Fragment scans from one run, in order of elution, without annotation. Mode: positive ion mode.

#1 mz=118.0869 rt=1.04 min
102.054; 361 | 107.518; 237 | 118.088; 999

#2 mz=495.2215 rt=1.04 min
186.078; 291 | 188.032; 349 | 228.117; 333 | 232.086; 333 | 245.084; 301 | 262.096; 476
268.100; 328 | 280.110; 301 | 288.077; 444 | 289.107; 280 | 290.095; 481 | 301.262; 291
319.147; 270 | 374.148; 766 | 415.177; 476 | 434.102; 312 | 444.066; 275 | 449.216; 999

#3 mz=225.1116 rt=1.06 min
94.066; 201 | 110.843; 133 | 114.024; 193 | 121.108; 169 | 142.014; 205 | 143.040; 246
159.965; 326 | 160.026; 246 | 163.950; 250 | 166.082; 286 | 167.073; 262 | 182.980; 149
188.125; 181 | 189.116; 85 | 206.140; 210 | 209.102; 419 | 209.151; 254 | 225.112; 999

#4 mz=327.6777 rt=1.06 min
109.024; 103 | 142.017; 212 | 214.077; 196 | 225.110; 999 | 225.800; 73 | 228.085; 153
252.053; 186 | 258.920; 143 | 280.106; 166 | 308.080; 176 | 309.090; 146 | 309.226; 176
310.097; 129 | 314.030; 143 | 318.137; 123 | 326.025; 219

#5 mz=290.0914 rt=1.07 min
150.057; 426 | 160.026; 495 | 161.059; 539 | 170.023; 287 | 172.032; 330 | 178.045; 487
203.140; 434 | 209.050; 426 | 214.076; 999 | 215.086; 226 | 219.034; 400 | 244.946; 452
254.121; 348 | 263.095; 478 | 275.269; 434 | 280.103; 382 | 290.089; 860

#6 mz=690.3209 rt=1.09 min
206.140; 345 | 228.128; 506 | 244.083; 345 | 262.098; 654 | 319.155; 415 | 338.095; 422
347.141; 500 | 356.157; 331 | 357.136; 422 | 430.077; 450 | 449.222; 999 | 451.191; 619
465.196; 443 | 473.879; 506 | 485.204; 830 | 487.186; 964 | 488.096; 324 | 488.214; 345

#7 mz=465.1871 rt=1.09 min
87.967; 360 | 172.004; 353 | 181.097; 300 | 184.009; 383 | 188.128; 323 | 206.144; 999
228.123; 353 | 232.046; 616 | 233.077; 360 | 260.055; 593 | 261.061; 338 | 261.109; 308
268.018; 330 | 282.025; 360 | 317.109; 413 | 398.144; 346 | 402.157; 360 | 465.192; 315

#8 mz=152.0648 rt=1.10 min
109.069; 999 | 133.998; 701 | 135.119; 626 | 152.065; 850

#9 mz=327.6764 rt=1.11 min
117.088; 83 | 188.125; 154 | 214.075; 116 | 222.066; 70 | 225.112; 999 | 262.079; 164
262.088; 113 | 267.283; 131 | 280.109; 86 | 282.152; 81 | 309.089; 98 | 309.215; 65
309.261; 116 | 326.010; 131

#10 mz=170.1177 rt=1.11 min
84.960; 469 | 95.049; 400 | 129.956; 261 | 146.029; 174 | 151.076; 382 | 161.053; 513
170.119; 999

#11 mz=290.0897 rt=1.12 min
113.877; 51 | 118.943; 529 | 142.014; 384 | 145.037; 487 | 156.035; 376 | 161.061; 359
162.059; 427 | 178.044; 444 | 205.043; 504 | 214.072; 299 | 232.083; 367 | 244.084; 239
255.225; 401 | 262.100; 367 | 269.005; 307 | 280.111; 359 | 281.111; 393 | 290.092; 999

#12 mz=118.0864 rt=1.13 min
115.878; 118 | 118.086; 999

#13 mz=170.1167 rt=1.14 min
126.092; 513 | 141.054; 342 | 141.092; 360 | 151.964; 450 | 160.061; 405 | 170.119; 999

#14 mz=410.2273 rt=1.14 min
103.077; 217 | 146.061; 144 | 149.026; 163 | 188.068; 144 | 188.131; 316 | 200.984; 115
206.140; 999 | 207.143; 156 | 207.856; 67 | 228.114; 153 | 265.126; 134 | 286.089; 115
317.191; 175 | 324.146; 45 | 347.054; 204 | 364.124; 150 | 392.157; 128 | 394.353; 128

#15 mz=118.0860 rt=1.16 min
83.085; 289 | 118.089; 999

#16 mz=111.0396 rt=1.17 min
87.005; 595 | 91.032; 595 | 96.017; 999 | 99.032; 225 | 111.040; 662

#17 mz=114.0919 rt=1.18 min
113.020; 367 | 114.068; 251 | 114.090; 999 | 114.344; 54

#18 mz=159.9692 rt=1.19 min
101.002; 722 | 107.953; 753 | 125.982; 907 | 141.957; 707 | 148.807; 261 | 159.972; 999

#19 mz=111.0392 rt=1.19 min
87.006; 743 | 88.025; 743 | 96.008; 986 | 97.027; 999 | 99.014; 781 | 105.009; 333

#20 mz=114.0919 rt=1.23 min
113.174; 71 | 113.964; 213 | 114.058; 254 | 114.092; 999

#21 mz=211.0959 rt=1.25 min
99.042; 520 | 105.034; 479 | 107.067; 504 | 114.979; 369 | 123.078; 445 | 133.081; 411
149.061; 932 | 175.091; 361 | 192.999; 386 | 193.120; 520 | 195.121; 999 | 195.192; 201
207.143; 420 | 211.093; 529

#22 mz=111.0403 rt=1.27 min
87.003; 999 | 87.909; 47 | 88.025; 401 | 96.011; 425 | 99.008; 385 | 100.008; 409
111.038; 527

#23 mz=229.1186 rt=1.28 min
91.057; 89 | 105.037; 295 | 118.085; 920 | 121.053; 54 | 135.075; 221 | 141.955; 310
149.056; 482 | 150.064; 143 | 169.081; 266 | 183.111; 999 | 184.114; 202 | 211.097; 187
229.115; 679

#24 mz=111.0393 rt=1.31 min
87.004; 268 | 89.026; 755 | 96.013; 219 | 99.013; 695 | 100.034; 779 | 100.983; 341
105.017; 999

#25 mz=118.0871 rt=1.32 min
116.966; 323 | 117.052; 283 | 117.114; 439 | 118.087; 999 | 118.108; 277

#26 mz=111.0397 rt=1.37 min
81.523; 455 | 88.023; 468 | 90.525; 391 | 98.509; 448 | 99.011; 999 | 99.534; 506
100.249; 205

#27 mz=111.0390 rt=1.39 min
81.938; 571 | 87.002; 470 | 88.025; 663 | 91.031; 529 | 97.033; 504 | 99.013; 999
99.036; 151 | 99.070; 92 | 100.973; 168

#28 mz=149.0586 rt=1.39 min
87.045; 588 | 130.962; 520 | 149.061; 999

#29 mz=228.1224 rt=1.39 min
105.038; 669 | 118.085; 999 | 145.003; 246 | 149.056; 469 | 169.086; 307 | 175.154; 392
182.985; 507 | 183.111; 369 | 183.984; 246 | 204.966; 315 | 211.103; 400 | 211.998; 369
228.119; 530

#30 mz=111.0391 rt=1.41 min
79.019; 386 | 80.020; 360 | 97.033; 406 | 99.016; 999 | 102.032; 380 | 108.019; 286

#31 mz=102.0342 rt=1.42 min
97.027; 579 | 99.531; 999

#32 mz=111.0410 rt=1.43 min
79.015; 592 | 87.008; 757 | 88.024; 417 | 92.989; 398 | 96.007; 621 | 97.027; 999
99.009; 417 | 111.044; 854

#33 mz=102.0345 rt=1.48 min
79.019; 704 | 99.530; 999

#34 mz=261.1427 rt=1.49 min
86.096; 818 | 132.102; 787 | 155.085; 939 | 167.093; 803 | 194.014; 712 | 199.122; 666
211.009; 726 | 213.985; 394 | 233.041; 909 | 235.017; 666 | 236.908; 999 | 244.112; 651
245.204; 832

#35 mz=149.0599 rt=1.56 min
108.990; 359 | 149.061; 999

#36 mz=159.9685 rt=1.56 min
84.961; 532 | 97.966; 489 | 125.020; 771 | 132.076; 445 | 138.034; 706 | 141.092; 999
143.109; 554 | 148.975; 293 | 159.968; 782

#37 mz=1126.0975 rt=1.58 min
188.072; 999 | 190.217; 372 | 205.098; 490 | 206.102; 418 | 233.071; 409 | 485.850; 500
620.019; 363 | 650.485; 490 | 673.073; 372 | 862.286; 381 | 918.991; 463 | 922.020; 327
922.075; 345 | 922.999; 327 | 944.018; 363 | 985.428; 363 | 991.159; 545 | 1084.889; 345

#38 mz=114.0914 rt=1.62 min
94.046; 114 | 114.091; 999

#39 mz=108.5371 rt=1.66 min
93.413; 52 | 97.515; 573 | 98.511; 999 | 99.724; 139 | 101.128; 208

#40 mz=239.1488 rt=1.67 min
89.062; 999 | 97.031; 724 | 123.114; 516 | 177.107; 375 | 187.150; 333 | 195.126; 416
200.091; 674 | 203.089; 624 | 239.146; 824

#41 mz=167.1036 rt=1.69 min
84.964; 889 | 87.043; 370 | 98.956; 559 | 122.073; 503 | 124.057; 511 | 131.073; 999
139.115; 393 | 143.968; 346 | 144.960; 378 | 148.975; 519 | 149.033; 47 | 149.962; 472
150.096; 456 | 151.096; 496

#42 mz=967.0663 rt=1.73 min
246.922; 201 | 301.918; 327 | 319.983; 314 | 365.016; 396 | 504.964; 264 | 528.995; 289
566.009; 396 | 569.844; 289 | 608.911; 358 | 693.992; 251 | 694.841; 226 | 724.956; 390
747.252; 283 | 852.531; 232 | 862.876; 201 | 904.997; 201 | 922.011; 999 | 923.013; 251

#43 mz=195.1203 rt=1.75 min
89.061; 999 | 111.926; 733 | 118.943; 616 | 151.098; 749 | 154.124; 899 | 173.059; 899

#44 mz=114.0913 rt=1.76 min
113.083; 27 | 114.092; 999

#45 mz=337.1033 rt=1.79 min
90.979; 999 | 111.042; 881 | 156.075; 491 | 162.936; 627 | 295.049; 881

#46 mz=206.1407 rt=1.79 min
107.093; 391 | 113.060; 452 | 115.075; 539 | 116.054; 547 | 126.089; 382 | 139.036; 426
145.051; 391 | 157.107; 330 | 160.008; 591 | 165.059; 330 | 176.966; 460 | 181.978; 591
188.125; 452 | 206.140; 999

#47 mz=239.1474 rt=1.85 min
89.058; 673 | 125.100; 376 | 133.093; 507 | 139.054; 326 | 163.078; 369 | 177.109; 362
179.064; 362 | 181.084; 470 | 195.156; 246 | 196.135; 398 | 202.893; 348 | 203.098; 869
204.042; 282 | 205.111; 434 | 220.142; 319 | 239.145; 999

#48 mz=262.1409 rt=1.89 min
86.092; 428 | 130.051; 650 | 149.984; 634 | 169.106; 190 | 183.096; 603 | 193.079; 840
198.110; 999 | 200.868; 729 | 204.954; 698 | 215.903; 888 | 228.129; 729 | 245.183; 618

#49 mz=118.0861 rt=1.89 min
91.106; 380 | 104.058; 213 | 118.088; 999

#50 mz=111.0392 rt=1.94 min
87.004; 816 | 88.023; 999 | 99.013; 830 | 105.013; 859

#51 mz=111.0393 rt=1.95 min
79.019; 584 | 88.023; 953 | 89.941; 707 | 91.091; 307 | 96.008; 999 | 97.031; 845
99.015; 845

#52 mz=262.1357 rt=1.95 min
84.042; 573 | 98.113; 439 | 132.099; 732 | 149.993; 479 | 167.106; 959 | 167.129; 573
179.102; 466 | 208.108; 746 | 215.083; 773 | 220.086; 546 | 225.161; 999 | 225.259; 173
226.263; 906 | 227.143; 693 | 228.165; 520 | 247.119; 892 | 262.135; 639

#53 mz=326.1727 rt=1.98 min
80.948; 314 | 95.057; 342 | 101.072; 405 | 110.072; 447 | 143.104; 356 | 152.102; 335
195.139; 230 | 267.163; 259 | 277.093; 391 | 282.172; 272 | 282.887; 363 | 285.276; 280
290.027; 300 | 309.229; 321 | 326.173; 999

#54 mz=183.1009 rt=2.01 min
84.958; 407 | 97.968; 451 | 99.044; 407 | 113.959; 348 | 115.979; 318 | 117.959; 511
123.078; 311 | 125.064; 644 | 131.974; 474 | 136.086; 607 | 141.085; 370 | 141.965; 481
156.112; 303 | 158.974; 340 | 159.971; 451 | 165.098; 459 | 177.983; 777 | 183.099; 999

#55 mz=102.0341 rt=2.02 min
79.015; 404 | 88.022; 999 | 97.027; 767

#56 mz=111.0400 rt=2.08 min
74.976; 779 | 88.003; 999 | 108.019; 867

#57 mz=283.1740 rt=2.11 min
89.059; 957 | 98.071; 110 | 100.046; 533 | 115.054; 533 | 133.085; 457 | 135.116; 169
177.115; 533 | 178.137; 381 | 191.106; 423 | 239.147; 288 | 247.247; 339 | 251.088; 610
265.143; 381 | 267.157; 237 | 283.170; 999

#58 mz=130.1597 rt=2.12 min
100.971; 174 | 108.019; 348 | 110.020; 363 | 111.044; 409 | 130.160; 999

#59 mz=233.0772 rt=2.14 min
97.103; 802 | 101.059; 484 | 111.080; 757 | 182.096; 696 | 188.128; 590 | 189.165; 318
197.118; 999 | 217.105; 848

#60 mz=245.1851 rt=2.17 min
86.099; 839 | 95.086; 604 | 113.022; 567 | 176.153; 654 | 191.108; 641 | 202.141; 789
210.161; 629 | 211.096; 481 | 211.128; 691 | 215.918; 641 | 228.165; 703 | 230.112; 999

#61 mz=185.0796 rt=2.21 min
84.963; 511 | 126.986; 313 | 127.004; 92 | 133.065; 526 | 141.049; 374 | 143.980; 282
150.976; 275 | 153.054; 404 | 154.067; 519 | 157.012; 351 | 160.970; 526 | 161.963; 343
162.005; 282 | 167.047; 541 | 167.067; 259 | 167.105; 465 | 178.995; 221 | 185.083; 999

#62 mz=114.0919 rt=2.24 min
87.047; 409 | 96.093; 278 | 114.093; 999

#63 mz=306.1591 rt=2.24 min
95.016; 907 | 137.065; 947 | 153.057; 618 | 163.141; 447 | 172.027; 999 | 179.070; 486
185.080; 762 | 187.077; 709 | 228.204; 578 | 237.042; 539 | 240.973; 500 | 262.157; 604
267.053; 657 | 273.133; 618 | 282.988; 407 | 286.140; 500 | 287.213; 460 | 306.156; 644

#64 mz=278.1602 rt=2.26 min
90.977; 209 | 99.046; 232 | 110.070; 232 | 113.077; 239 | 116.034; 235 | 127.078; 216
130.044; 228 | 150.139; 277 | 153.056; 213 | 170.115; 239 | 175.091; 262 | 184.076; 201
188.128; 999 | 207.140; 251 | 256.156; 311 | 259.063; 262 | 268.069; 410 | 278.163; 574

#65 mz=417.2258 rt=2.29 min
89.061; 565 | 133.091; 377 | 140.067; 557 | 171.139; 385 | 176.103; 377 | 181.148; 418
209.079; 540 | 217.088; 483 | 242.061; 442 | 253.105; 516 | 256.972; 467 | 279.128; 467
382.148; 385 | 388.180; 598 | 399.153; 385 | 401.145; 410 | 401.239; 999 | 417.229; 532

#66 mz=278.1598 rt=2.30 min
85.106; 98 | 143.110; 99 | 148.100; 103 | 162.036; 130 | 167.068; 126 | 178.077; 90
183.096; 101 | 185.019; 90 | 188.127; 999 | 189.133; 98 | 214.148; 89 | 216.111; 106
218.120; 90 | 243.020; 92 | 259.068; 108 | 260.159; 101 | 268.064; 103 | 278.163; 122

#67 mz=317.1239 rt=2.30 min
107.052; 687 | 115.037; 583 | 125.909; 832 | 133.054; 885 | 137.097; 666 | 174.104; 656
175.078; 749 | 178.063; 843 | 182.059; 583 | 183.072; 697 | 229.100; 645 | 255.119; 999
256.147; 645 | 281.133; 687 | 283.112; 603 | 296.139; 801 | 299.106; 624 | 317.127; 656

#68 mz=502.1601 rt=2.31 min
141.993; 232 | 151.047; 216 | 183.093; 220 | 192.039; 199 | 198.108; 228 | 222.078; 195
241.959; 261 | 257.102; 269 | 257.153; 274 | 284.159; 228 | 286.120; 203 | 298.096; 240
299.147; 207 | 300.148; 456 | 318.080; 286 | 331.211; 245 | 467.088; 240 | 502.160; 999

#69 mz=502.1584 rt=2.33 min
107.046; 274 | 129.103; 246 | 181.044; 210 | 185.135; 196 | 198.153; 224 | 202.916; 228
251.124; 233 | 265.133; 228 | 266.150; 219 | 279.068; 283 | 281.165; 242 | 306.672; 287
364.113; 192 | 386.970; 214 | 457.241; 224 | 476.158; 260 | 486.156; 219 | 502.163; 999

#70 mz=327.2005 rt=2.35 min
121.844; 325 | 133.086; 668 | 140.064; 349 | 149.091; 270 | 175.138; 313 | 177.114; 362
187.074; 337 | 216.163; 392 | 239.156; 337 | 247.244; 337 | 249.139; 374 | 250.128; 300
251.157; 288 | 265.143; 355 | 272.128; 300 | 291.148; 600 | 305.052; 294 | 327.205; 999

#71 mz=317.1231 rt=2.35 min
112.134; 490 | 114.056; 425 | 161.061; 395 | 170.051; 407 | 178.060; 413 | 179.035; 407
182.057; 610 | 185.079; 395 | 188.125; 670 | 192.077; 586 | 194.056; 879 | 197.079; 963
204.053; 610 | 209.079; 999 | 227.095; 443 | 263.092; 520 | 268.067; 437 | 281.107; 395

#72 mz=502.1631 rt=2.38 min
131.057; 690 | 184.071; 546 | 192.102; 463 | 245.131; 608 | 257.128; 608 | 264.095; 618
273.143; 577 | 275.976; 463 | 285.162; 463 | 366.119; 525 | 385.256; 536 | 396.211; 587
399.097; 711 | 449.150; 608 | 481.303; 566 | 485.184; 463 | 486.222; 432 | 502.158; 999

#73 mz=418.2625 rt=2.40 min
101.059; 318 | 114.100; 384 | 123.989; 370 | 133.089; 344 | 145.084; 741 | 195.120; 337
195.148; 370 | 233.144; 298 | 240.091; 450 | 242.110; 397 | 244.137; 351 | 275.164; 304
329.256; 357 | 353.128; 351 | 368.141; 364 | 401.241; 999 | 402.268; 337 | 403.248; 351

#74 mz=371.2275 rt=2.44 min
81.069; 282 | 87.041; 323 | 90.066; 500 | 103.039; 270 | 107.075; 300 | 133.089; 276
136.072; 335 | 140.067; 294 | 150.088; 288 | 163.076; 388 | 265.071; 359 | 265.156; 317
279.168; 317 | 289.097; 306 | 306.056; 317 | 327.196; 382 | 369.177; 294 | 371.226; 999

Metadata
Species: Homo sapiens
Mass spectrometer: maXis
Sample: material: skin swab, Face; method: C18 positive ESI, maXis Q-TOF; treatment: common beauty products applied; time: week 5.5; clinical group: healthy
Dataset: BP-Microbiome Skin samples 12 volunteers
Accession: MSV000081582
